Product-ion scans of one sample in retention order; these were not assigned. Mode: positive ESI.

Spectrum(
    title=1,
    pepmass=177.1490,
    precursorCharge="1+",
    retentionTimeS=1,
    mz_array=[59.0499, 128.9509, 135.9454, 149.0234],
    intensity_array=[100, 12, 5, 24]
)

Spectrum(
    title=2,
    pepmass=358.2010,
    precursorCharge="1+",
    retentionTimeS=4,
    mz_array=[57.0709, 87.0447, 91.0549, 92.0583, 115.0395, 149.0236],
    intensity_array=[4, 17, 100, 5, 21, 73]
)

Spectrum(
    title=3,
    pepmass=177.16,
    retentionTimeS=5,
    mz_array=[59.0500, 128.9510, 135.9455, 149.0235, 177.1640],
    intensity_array=[100, 12, 5, 23, 5]
)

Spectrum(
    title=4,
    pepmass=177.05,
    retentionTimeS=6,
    mz_array=[59.0500, 128.9510, 135.9455, 149.0235],
    intensity_array=[100, 12, 5, 26]
)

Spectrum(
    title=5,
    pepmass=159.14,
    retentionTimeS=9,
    mz_array=[55.9353, 59.0500, 72.9379, 90.9483, 95.0861, 96.9614, 102.0918, 107.9509, 113.9640, 114.9718, 128.9510, 131.9744, 135.9455, 141.9587],
    intensity_array=[9, 25, 8, 9, 6, 6, 4, 7, 100, 5, 32, 9, 20, 13]
)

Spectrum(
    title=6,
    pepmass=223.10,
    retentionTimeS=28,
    mz_array=[59.0500, 113.9641, 141.9588, 149.0235, 150.0268, 177.0548],
    intensity_array=[3, 10, 13, 100, 4, 13]
)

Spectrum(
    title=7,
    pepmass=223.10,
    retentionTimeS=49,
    mz_array=[113.9640, 141.9587, 149.0234, 150.0267, 159.9692, 177.0547],
    intensity_array=[10, 13, 100, 5, 3, 14]
)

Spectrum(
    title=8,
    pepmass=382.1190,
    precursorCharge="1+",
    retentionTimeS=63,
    mz_array=[95.0497, 105.0339, 106.0372, 134.0602, 249.0660, 250.0695, 338.1284, 364.1079, 382.1186],
    intensity_array=[3, 100, 4, 38, 84, 8, 5, 12, 30]
)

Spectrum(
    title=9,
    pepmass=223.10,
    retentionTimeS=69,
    mz_array=[113.9641, 141.9588, 149.0236, 150.0269, 159.9694, 177.0549],
    intensity_array=[10, 12, 100, 5, 3, 14]
)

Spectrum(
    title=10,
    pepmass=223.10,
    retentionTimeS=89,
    mz_array=[113.9641, 141.9588, 149.0235, 150.0267, 159.9693, 177.0548],
    intensity_array=[10, 12, 100, 4, 3, 14]
)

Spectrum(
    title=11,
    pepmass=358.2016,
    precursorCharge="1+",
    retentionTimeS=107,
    mz_array=[71.0864, 87.0448, 91.0549, 115.0395, 116.0428, 149.0236, 150.0271, 213.1852, 251.0368],
    intensity_array=[6, 35, 100, 44, 3, 76, 7, 3, 6]
)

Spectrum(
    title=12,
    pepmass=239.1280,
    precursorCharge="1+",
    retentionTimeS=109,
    mz_array=[59.0500, 81.0706, 89.0604, 91.0548, 95.0861, 105.0340, 106.0374, 113.9641, 119.0858, 123.0807, 149.0598, 163.0755, 164.0788],
    intensity_array=[31, 4, 6, 16, 4, 100, 4, 3, 4, 4, 5, 100, 5]
)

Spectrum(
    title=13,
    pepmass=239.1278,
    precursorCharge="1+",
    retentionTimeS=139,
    mz_array=[59.0500, 81.0706, 89.0604, 91.0548, 95.0861, 105.0340, 119.0859, 149.0598, 163.0755, 164.0788],
    intensity_array=[30, 4, 5, 17, 4, 95, 4, 5, 100, 6]
)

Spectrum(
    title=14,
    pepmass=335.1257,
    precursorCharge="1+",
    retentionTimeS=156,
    mz_array=[59.0613, 62.9826, 85.1018, 90.9774, 91.0549, 132.0035, 134.9666, 136.9507, 149.0236, 156.9489, 199.1310, 200.1341, 220.1050, 335.1255],
    intensity_array=[13, 5, 2, 16, 3, 4, 2, 2, 40, 2, 8, 2, 3, 100]
)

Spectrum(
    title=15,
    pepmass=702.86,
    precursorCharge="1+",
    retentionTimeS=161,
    mz_array=[90.9772, 158.9642, 226.9516],
    intensity_array=[36, 48, 100]
)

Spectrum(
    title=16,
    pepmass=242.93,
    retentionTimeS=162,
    mz_array=[62.9826, 90.9773, 106.9511, 107.9673, 129.9878, 175.0344, 200.9733, 201.9741, 210.0763, 211.0799, 218.9839, 219.9849, 220.9813, 225.0660],
    intensity_array=[15, 9, 67, 3, 5, 4, 21, 8, 100, 14, 33, 13, 3, 8]
)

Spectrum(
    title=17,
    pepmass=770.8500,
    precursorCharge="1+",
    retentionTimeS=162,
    mz_array=[90.9773, 158.9642, 226.9516],
    intensity_array=[29, 42, 100]
)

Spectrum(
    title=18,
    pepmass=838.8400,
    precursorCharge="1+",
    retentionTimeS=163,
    mz_array=[90.9773, 158.9643, 226.9517, 362.9263],
    intensity_array=[21, 37, 100, 6]
)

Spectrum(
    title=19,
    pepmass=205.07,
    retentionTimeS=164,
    mz_array=[57.0708, 58.0659, 72.0815, 90.9772, 116.0709, 130.0864, 149.0235, 150.0268, 155.1181, 163.9403, 187.1440, 188.1476, 205.0685],
    intensity_array=[2, 1, 3, 23, 1, 2, 32, 2, 1, 2, 6, 1, 100]
)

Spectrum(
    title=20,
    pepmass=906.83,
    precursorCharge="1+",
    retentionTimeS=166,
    mz_array=[90.9773, 158.9642, 226.9516, 362.9261],
    intensity_array=[17, 32, 100, 9]
)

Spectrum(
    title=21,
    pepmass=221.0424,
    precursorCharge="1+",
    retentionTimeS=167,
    mz_array=[90.9772, 104.1074, 133.0374, 146.0689, 176.1160, 203.0528],
    intensity_array=[10, 100, 10, 12, 4, 4]
)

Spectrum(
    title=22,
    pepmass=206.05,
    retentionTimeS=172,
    mz_array=[86.0971, 104.1076, 146.9724, 149.0235],
    intensity_array=[51, 18, 100, 49]
)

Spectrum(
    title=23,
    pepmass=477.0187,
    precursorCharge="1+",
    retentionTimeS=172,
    mz_array=[90.9772, 158.9642, 205.0685, 206.0459, 226.9516, 227.0503, 295.0246, 295.0381],
    intensity_array=[100, 65, 5, 14, 45, 60, 3, 7]
)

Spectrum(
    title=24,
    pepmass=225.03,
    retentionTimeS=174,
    mz_array=[62.9826, 104.9928, 116.9927, 135.0031, 206.0460],
    intensity_array=[5, 100, 28, 4, 3]
)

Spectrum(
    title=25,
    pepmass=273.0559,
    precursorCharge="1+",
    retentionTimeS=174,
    mz_array=[156.0422, 205.0684, 206.0458, 206.0717, 227.0503],
    intensity_array=[4, 100, 13, 5, 17]
)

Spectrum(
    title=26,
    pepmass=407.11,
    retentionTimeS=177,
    mz_array=[62.9825, 90.9772, 104.9927, 116.9926, 135.0029, 165.0135, 206.0458, 225.0344, 227.0501, 228.0536],
    intensity_array=[3, 6, 67, 27, 14, 7, 3, 4, 100, 4]
)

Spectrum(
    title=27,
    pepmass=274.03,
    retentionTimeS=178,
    mz_array=[140.0683, 146.9724, 156.0422, 205.0685, 206.0459, 206.0714, 227.0503],
    intensity_array=[4, 7, 7, 89, 100, 11, 15]
)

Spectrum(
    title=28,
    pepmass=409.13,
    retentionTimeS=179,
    mz_array=[90.9772, 104.9928, 158.9642, 205.0685, 206.0459, 227.0503, 228.0537],
    intensity_array=[40, 6, 15, 3, 100, 83, 6]
)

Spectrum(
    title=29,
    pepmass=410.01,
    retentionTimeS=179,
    mz_array=[90.9772, 158.9642, 206.0459, 207.0498, 227.0503, 228.0537],
    intensity_array=[16, 5, 100, 3, 41, 4]
)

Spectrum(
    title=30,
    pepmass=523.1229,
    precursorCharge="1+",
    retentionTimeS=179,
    mz_array=[205.0685, 206.0459, 206.0715, 227.0503],
    intensity_array=[100, 47, 5, 27]
)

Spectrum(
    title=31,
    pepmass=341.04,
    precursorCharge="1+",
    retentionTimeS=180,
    mz_array=[146.9723, 205.0684, 206.0458, 206.0715, 227.0502, 295.0251],
    intensity_array=[4, 100, 63, 3, 25, 3]
)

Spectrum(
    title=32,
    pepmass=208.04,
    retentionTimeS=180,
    mz_array=[74.0971, 86.0970, 87.1004, 104.1074, 126.0891, 135.0441, 140.0682, 146.9723, 147.9761, 148.9681, 148.9765, 166.0839, 167.0871, 208.0416],
    intensity_array=[2, 16, 8, 2, 2, 2, 54, 11, 6, 26, 5, 17, 2, 100]
)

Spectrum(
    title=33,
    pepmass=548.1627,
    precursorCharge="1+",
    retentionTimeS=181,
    mz_array=[146.9723, 203.0527, 205.0684, 206.0458, 207.0496, 365.1049, 366.1085],
    intensity_array=[5, 5, 4, 100, 4, 40, 10]
)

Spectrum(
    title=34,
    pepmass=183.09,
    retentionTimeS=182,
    mz_array=[69.0343, 83.0498, 85.0291, 86.0971, 99.0446, 104.1075, 111.0445, 129.0549, 147.0653],
    intensity_array=[30, 8, 5, 3, 4, 100, 5, 4, 4]
)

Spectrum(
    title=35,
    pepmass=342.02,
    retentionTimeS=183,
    mz_array=[146.9724, 166.0840, 184.0641, 201.1599, 205.0685, 206.0459, 206.0710, 222.0198, 227.0504, 301.1411],
    intensity_array=[7, 10, 4, 3, 32, 100, 3, 4, 6, 7]
)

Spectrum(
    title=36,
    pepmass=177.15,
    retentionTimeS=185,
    mz_array=[59.0500, 118.0866, 149.0235],
    intensity_array=[100, 11, 24]
)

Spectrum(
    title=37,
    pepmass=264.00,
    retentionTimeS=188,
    mz_array=[80.9485, 82.9455, 146.9723, 203.0527, 205.0684, 206.0458, 207.0495],
    intensity_array=[16, 9, 7, 3, 20, 100, 3]
)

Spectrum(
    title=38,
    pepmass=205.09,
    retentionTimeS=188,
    mz_array=[60.0816, 85.0291, 86.0324, 86.0971, 126.0891, 145.0496, 146.9723, 149.0234],
    intensity_array=[16, 100, 8, 23, 4, 12, 38, 10]
)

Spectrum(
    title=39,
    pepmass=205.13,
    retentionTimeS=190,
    mz_array=[60.0816, 85.0290, 86.0324, 86.0971, 126.0892, 144.1021, 145.0495, 146.9723, 149.0235, 205.1268],
    intensity_array=[16, 100, 9, 31, 4, 5, 12, 53, 17, 14]
)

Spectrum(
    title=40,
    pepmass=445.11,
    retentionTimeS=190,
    mz_array=[80.9485, 82.9455, 205.0684, 206.0458, 264.0044],
    intensity_array=[37, 8, 52, 100, 4]
)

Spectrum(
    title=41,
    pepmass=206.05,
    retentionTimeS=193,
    mz_array=[60.0816, 85.0290, 86.0324, 86.0971, 126.0891, 146.9724, 149.0235],
    intensity_array=[5, 21, 18, 54, 8, 100, 31]
)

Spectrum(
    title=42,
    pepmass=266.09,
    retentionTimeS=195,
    mz_array=[82.9456, 98.9847, 144.1021, 205.0685, 206.0460, 208.0417, 249.0661, 250.0696, 266.0926],
    intensity_array=[4, 4, 3, 3, 30, 4, 100, 9, 43]
)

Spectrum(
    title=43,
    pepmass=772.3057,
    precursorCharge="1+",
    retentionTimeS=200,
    mz_array=[86.0607, 206.0458, 222.0197, 341.1395, 369.1348, 398.1260, 426.1574, 428.1363, 438.1571, 485.1929, 513.1896, 554.2168, 582.2110, 600.2208],
    intensity_array=[12, 41, 13, 42, 100, 12, 57, 19, 9, 14, 21, 10, 14, 30]
)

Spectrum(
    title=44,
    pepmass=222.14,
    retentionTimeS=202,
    mz_array=[61.0405, 149.0236, 177.0549, 207.1118],
    intensity_array=[4, 100, 15, 3]
)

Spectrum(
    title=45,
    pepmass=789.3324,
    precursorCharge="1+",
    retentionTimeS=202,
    mz_array=[206.0460, 341.1397, 369.1345, 370.1390, 398.1257, 426.1568, 438.1574, 456.1681, 485.1933, 495.1773, 513.1888, 564.2012, 582.2097, 600.2206],
    intensity_array=[31, 42, 100, 8, 10, 53, 10, 14, 5, 8, 35, 9, 20, 47]
)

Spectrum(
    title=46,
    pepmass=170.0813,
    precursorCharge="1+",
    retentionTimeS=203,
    mz_array=[134.0602, 152.0706, 153.0739, 170.0812],
    intensity_array=[10, 100, 5, 39]
)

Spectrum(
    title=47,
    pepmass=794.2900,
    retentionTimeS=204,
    mz_array=[206.0462, 299.1181, 327.1129, 379.1556, 380.1394, 381.1433, 397.1667, 439.1670, 457.1778, 491.2092, 509.2203, 618.2711, 646.2725, 794.2877],
    intensity_array=[39, 24, 24, 27, 100, 31, 51, 47, 38, 94, 47, 44, 24, 38]
)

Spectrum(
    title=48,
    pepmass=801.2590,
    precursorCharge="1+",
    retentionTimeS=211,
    mz_array=[70.0659, 199.0168, 201.0328, 352.0462, 370.0578, 370.0934, 397.0690, 398.0892, 427.1161, 455.1096, 457.0894, 542.1422, 593.1528, 629.1761],
    intensity_array=[19, 6, 6, 5, 15, 54, 7, 100, 14, 38, 14, 15, 6, 13]
)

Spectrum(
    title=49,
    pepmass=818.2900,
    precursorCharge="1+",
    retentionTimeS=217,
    mz_array=[70.0659, 206.0461, 281.1492, 369.1348, 370.0931, 398.0898, 426.1570, 427.1159, 455.1108, 485.1221, 524.1345, 542.1438, 629.1750, 646.2050],
    intensity_array=[14, 9, 31, 28, 39, 100, 15, 11, 76, 11, 10, 31, 31, 13]
)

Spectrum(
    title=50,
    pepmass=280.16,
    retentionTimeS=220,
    mz_array=[57.0708, 60.0817, 128.0709, 134.0603, 149.0235, 150.0268, 235.1443, 248.1393],
    intensity_array=[8, 4, 4, 4, 100, 18, 52, 3]
)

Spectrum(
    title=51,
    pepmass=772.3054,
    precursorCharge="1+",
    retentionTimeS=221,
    mz_array=[325.1452, 341.1396, 369.1348, 398.1257, 426.1573, 428.1384, 438.1584, 456.1674, 485.1934, 513.1887, 564.2004, 572.2258, 582.2106, 600.2199],
    intensity_array=[10, 42, 100, 14, 63, 11, 9, 9, 10, 26, 10, 9, 13, 37]
)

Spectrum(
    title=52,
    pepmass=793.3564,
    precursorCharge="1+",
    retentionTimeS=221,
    mz_array=[299.1190, 327.1130, 354.1235, 379.1564, 380.1398, 397.1667, 439.1657, 457.1768, 491.2088, 509.2209, 618.2698, 645.2819, 646.2662, 793.3545],
    intensity_array=[25, 26, 22, 42, 100, 42, 47, 42, 93, 40, 39, 21, 22, 28]
)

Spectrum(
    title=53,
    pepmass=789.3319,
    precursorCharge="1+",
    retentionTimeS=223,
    mz_array=[86.0607, 325.1444, 341.1398, 369.1347, 426.1568, 428.1369, 438.1574, 456.1668, 468.1681, 485.1954, 513.1892, 572.2249, 582.2102, 600.2202],
    intensity_array=[7, 7, 29, 100, 60, 11, 10, 12, 8, 12, 40, 9, 19, 59]
)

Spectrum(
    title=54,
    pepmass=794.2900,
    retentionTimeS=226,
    mz_array=[299.1183, 379.1566, 380.1397, 393.1606, 397.1671, 439.1676, 457.1774, 491.2094, 509.2198, 618.2707, 619.2783, 645.2832, 646.2742, 794.2886],
    intensity_array=[24, 23, 100, 11, 33, 34, 34, 54, 40, 35, 13, 12, 28, 37]
)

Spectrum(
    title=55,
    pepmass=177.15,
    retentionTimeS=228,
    mz_array=[59.0500, 149.0234],
    intensity_array=[100, 19]
)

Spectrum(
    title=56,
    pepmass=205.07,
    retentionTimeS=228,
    mz_array=[57.0708, 60.0816, 84.0451, 85.0291, 87.0447, 146.9724, 149.0235, 150.0268, 188.0555, 205.0685],
    intensity_array=[7, 4, 13, 12, 3, 4, 100, 5, 4, 62]
)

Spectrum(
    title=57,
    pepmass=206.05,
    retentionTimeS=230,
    mz_array=[57.0708, 84.0451, 86.0971, 87.0447, 135.0443, 146.9725, 149.0236, 150.0269, 161.0964, 189.0913, 206.0461],
    intensity_array=[7, 12, 5, 3, 6, 10, 100, 14, 4, 7, 39]
)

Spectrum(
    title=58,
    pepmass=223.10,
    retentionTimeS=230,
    mz_array=[149.0235, 150.0268, 177.0548],
    intensity_array=[100, 5, 14]
)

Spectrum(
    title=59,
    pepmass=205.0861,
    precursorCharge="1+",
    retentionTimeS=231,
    mz_array=[57.0708, 60.0817, 84.0451, 85.0291, 146.9725, 149.0236, 150.0269],
    intensity_array=[7, 4, 7, 12, 3, 100, 5]
)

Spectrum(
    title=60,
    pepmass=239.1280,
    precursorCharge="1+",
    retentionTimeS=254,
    mz_array=[59.0500, 81.0706, 89.0603, 91.0548, 95.0861, 105.0340, 106.0374, 109.1017, 119.0859, 149.0599, 163.0755, 164.0788],
    intensity_array=[34, 3, 8, 17, 5, 100, 4, 3, 4, 4, 99, 4]
)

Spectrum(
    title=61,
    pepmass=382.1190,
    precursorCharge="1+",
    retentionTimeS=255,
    mz_array=[95.0497, 105.0340, 106.0373, 134.0602, 249.0660, 250.0695, 338.1282, 364.1078, 382.1186],
    intensity_array=[3, 100, 4, 38, 81, 9, 4, 11, 27]
)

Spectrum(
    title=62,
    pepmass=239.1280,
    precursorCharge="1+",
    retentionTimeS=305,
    mz_array=[59.0500, 81.0706, 89.0604, 91.0548, 95.0861, 105.0340, 106.0373, 109.1016, 119.0858, 123.0808, 149.0599, 163.0755, 164.0788, 221.1176],
    intensity_array=[33, 4, 6, 16, 5, 93, 5, 3, 4, 4, 4, 100, 7, 3]
)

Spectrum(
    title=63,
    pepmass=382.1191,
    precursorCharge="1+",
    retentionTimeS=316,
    mz_array=[95.0497, 105.0340, 106.0373, 134.0602, 249.0660, 250.0696, 338.1284, 364.1078, 382.1186],
    intensity_array=[3, 100, 4, 38, 87, 7, 5, 12, 30]
)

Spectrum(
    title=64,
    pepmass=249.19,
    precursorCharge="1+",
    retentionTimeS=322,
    mz_array=[59.0500, 105.0340, 109.1016, 118.0781, 118.0866, 133.1014, 150.0677, 160.1249, 161.0962, 162.0995, 176.1197],
    intensity_array=[4, 3, 3, 27, 4, 5, 30, 18, 100, 7, 9]
)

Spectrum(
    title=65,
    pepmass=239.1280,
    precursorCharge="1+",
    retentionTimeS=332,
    mz_array=[59.0500, 81.0706, 89.0604, 91.0549, 95.0862, 105.0340, 106.0374, 119.0859, 149.0600, 163.0755, 164.0788, 221.1176],
    intensity_array=[29, 3, 4, 18, 4, 93, 3, 4, 5, 100, 5, 3]
)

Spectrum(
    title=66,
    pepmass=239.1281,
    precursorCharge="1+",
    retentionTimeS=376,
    mz_array=[59.0500, 81.0706, 89.0604, 91.0549, 95.0861, 105.0340, 106.0374, 109.1016, 119.0859, 149.0598, 163.0755, 164.0789, 221.1175],
    intensity_array=[30, 4, 5, 17, 4, 100, 3, 4, 4, 4, 98, 6, 4]
)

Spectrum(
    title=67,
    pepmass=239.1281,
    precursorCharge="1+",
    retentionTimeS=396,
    mz_array=[59.0501, 81.0706, 89.0604, 91.0549, 95.0862, 105.0341, 106.0374, 119.0860, 149.0600, 163.0756, 164.0789],
    intensity_array=[31, 4, 6, 18, 4, 96, 4, 4, 4, 100, 6]
)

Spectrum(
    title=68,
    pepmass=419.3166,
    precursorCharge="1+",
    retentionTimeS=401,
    mz_array=[57.0708, 71.0863, 85.1019, 149.0235],
    intensity_array=[21, 44, 21, 100]
)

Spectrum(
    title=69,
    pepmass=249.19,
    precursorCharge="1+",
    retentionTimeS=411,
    mz_array=[59.0500, 79.0550, 81.0707, 84.0815, 118.0781, 118.0866, 133.1015, 150.0678, 160.1249, 161.0963, 162.0995, 176.1199],
    intensity_array=[4, 3, 4, 5, 26, 4, 8, 25, 19, 100, 7, 9]
)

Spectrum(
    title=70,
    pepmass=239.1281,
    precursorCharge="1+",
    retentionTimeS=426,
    mz_array=[59.0500, 81.0706, 89.0604, 91.0549, 95.0861, 105.0340, 106.0374, 109.1017, 119.0859, 123.0444, 123.0808, 149.0599, 163.0755, 164.0788],
    intensity_array=[31, 3, 4, 19, 4, 98, 4, 4, 4, 3, 3, 5, 100, 6]
)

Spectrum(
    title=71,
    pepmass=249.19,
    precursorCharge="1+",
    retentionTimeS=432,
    mz_array=[59.0500, 79.0550, 81.0705, 118.0781, 128.9512, 133.1015, 150.0677, 160.1249, 161.0962, 162.0995, 176.1199],
    intensity_array=[3, 3, 3, 26, 4, 6, 28, 20, 100, 6, 9]
)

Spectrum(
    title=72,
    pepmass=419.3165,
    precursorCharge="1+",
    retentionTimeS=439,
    mz_array=[57.0707, 71.0863, 85.1018, 149.0235, 150.0268],
    intensity_array=[21, 46, 25, 100, 4]
)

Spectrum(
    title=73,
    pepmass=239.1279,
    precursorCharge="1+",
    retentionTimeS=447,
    mz_array=[59.0500, 81.0706, 89.0604, 91.0549, 95.0861, 105.0340, 106.0373, 109.1016, 119.0859, 149.0599, 163.0755, 164.0789],
    intensity_array=[32, 4, 6, 15, 4, 97, 3, 3, 4, 4, 100, 5]
)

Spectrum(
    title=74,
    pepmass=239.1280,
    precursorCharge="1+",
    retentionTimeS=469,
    mz_array=[59.0501, 81.0707, 89.0605, 91.0550, 95.0862, 105.0341, 106.0375, 119.0860, 123.0445, 149.0600, 163.0756, 164.0790],
    intensity_array=[31, 3, 5, 18, 5, 94, 4, 5, 3, 5, 100, 5]
)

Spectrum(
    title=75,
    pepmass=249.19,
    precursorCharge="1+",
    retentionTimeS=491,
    mz_array=[105.0339, 118.0780, 133.1013, 150.0677, 160.1248, 161.0962, 162.0995, 176.1197],
    intensity_array=[3, 29, 6, 25, 21, 100, 5, 9]
)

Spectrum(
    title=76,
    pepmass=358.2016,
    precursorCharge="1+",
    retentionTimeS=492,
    mz_array=[57.0708, 69.0708, 71.0863, 87.0448, 91.0549, 92.0583, 115.0394, 116.0427, 133.0497, 149.0236, 213.1853, 250.1888, 283.2636],
    intensity_array=[10, 5, 10, 52, 100, 7, 57, 3, 4, 79, 7, 4, 4]
)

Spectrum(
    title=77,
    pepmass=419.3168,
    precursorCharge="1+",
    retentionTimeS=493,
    mz_array=[57.0707, 71.0863, 85.1018, 149.0234, 150.0269, 266.9590],
    intensity_array=[20, 45, 25, 100, 4, 5]
)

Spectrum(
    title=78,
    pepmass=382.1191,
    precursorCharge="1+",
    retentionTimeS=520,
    mz_array=[105.0339, 106.0373, 134.0602, 249.0660, 250.0694, 338.1287, 364.1077, 382.1186],
    intensity_array=[100, 4, 37, 83, 8, 4, 12, 31]
)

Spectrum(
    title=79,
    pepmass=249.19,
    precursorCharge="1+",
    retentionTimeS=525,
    mz_array=[59.0500, 74.0971, 79.0549, 81.0706, 95.0860, 118.0780, 133.1013, 135.1171, 150.0677, 160.1247, 161.0962, 162.0993, 176.1196, 231.2107],
    intensity_array=[4, 3, 4, 4, 4, 28, 7, 3, 32, 18, 100, 7, 8, 4]
)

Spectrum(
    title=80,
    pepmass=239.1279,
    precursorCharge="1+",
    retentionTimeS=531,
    mz_array=[59.0500, 81.0706, 89.0603, 91.0549, 95.0862, 105.0340, 106.0373, 109.1016, 119.0859, 149.0599, 163.0755, 164.0789, 221.1174],
    intensity_array=[31, 4, 5, 18, 5, 100, 4, 3, 5, 5, 98, 6, 3]
)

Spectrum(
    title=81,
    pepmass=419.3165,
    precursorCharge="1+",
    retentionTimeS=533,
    mz_array=[57.0708, 71.0863, 85.1018, 149.0235, 150.0268],
    intensity_array=[20, 54, 26, 100, 4]
)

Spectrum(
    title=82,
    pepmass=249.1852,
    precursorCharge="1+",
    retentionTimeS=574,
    mz_array=[59.0500, 79.0549, 118.0780, 133.1013, 150.0676, 160.1248, 161.0962, 162.0995, 176.1198, 249.1851],
    intensity_array=[4, 3, 29, 6, 27, 21, 100, 7, 9, 7]
)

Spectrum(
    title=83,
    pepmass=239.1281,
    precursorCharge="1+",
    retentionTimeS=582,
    mz_array=[59.0500, 81.0705, 89.0603, 91.0548, 95.0861, 105.0339, 106.0373, 109.1016, 119.0858, 123.0808, 149.0600, 163.0754, 164.0788],
    intensity_array=[31, 3, 6, 18, 5, 95, 4, 3, 5, 3, 4, 100, 6]
)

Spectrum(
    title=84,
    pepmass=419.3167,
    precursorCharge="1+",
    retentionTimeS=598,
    mz_array=[57.0707, 71.0863, 85.1018, 149.0235],
    intensity_array=[21, 46, 22, 100]
)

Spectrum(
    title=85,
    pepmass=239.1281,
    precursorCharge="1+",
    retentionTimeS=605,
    mz_array=[59.0500, 81.0706, 89.0604, 91.0549, 95.0862, 105.0340, 106.0374, 109.1016, 119.0859, 123.0444, 149.0599, 163.0755, 164.0788],
    intensity_array=[34, 4, 6, 19, 4, 96, 4, 4, 5, 3, 5, 100, 5]
)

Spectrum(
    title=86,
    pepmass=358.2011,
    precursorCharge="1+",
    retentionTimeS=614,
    mz_array=[57.0707, 71.0862, 87.0447, 91.0549, 115.0394, 116.0428, 149.0236, 150.0267, 157.0497, 213.1852, 250.1885],
    intensity_array=[8, 6, 51, 100, 68, 4, 72, 4, 4, 10, 4]
)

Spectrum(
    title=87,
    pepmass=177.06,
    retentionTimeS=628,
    mz_array=[59.0500, 149.0235],
    intensity_array=[100, 27]
)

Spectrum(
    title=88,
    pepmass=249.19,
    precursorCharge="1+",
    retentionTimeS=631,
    mz_array=[74.0972, 79.0550, 118.0781, 133.1014, 150.0677, 160.1249, 161.0963, 162.0995, 176.1199],
    intensity_array=[3, 3, 26, 7, 26, 19, 100, 6, 10]
)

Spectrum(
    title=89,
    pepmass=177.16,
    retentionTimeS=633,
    mz_array=[59.0500, 149.0234],
    intensity_array=[100, 26]
)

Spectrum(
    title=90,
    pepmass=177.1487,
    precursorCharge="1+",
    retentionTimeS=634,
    mz_array=[59.0500, 149.0236],
    intensity_array=[100, 25]
)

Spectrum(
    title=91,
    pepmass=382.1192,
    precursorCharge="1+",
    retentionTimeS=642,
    mz_array=[105.0340, 106.0374, 134.0603, 249.0662, 250.0697, 338.1288, 364.1081, 382.1189],
    intensity_array=[100, 5, 38, 86, 9, 5, 12, 30]
)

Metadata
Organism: Aspergillus terreus
MS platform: Q Exactive
Data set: FAC-MS A terreus
Keywords: FAC-MS
Accession: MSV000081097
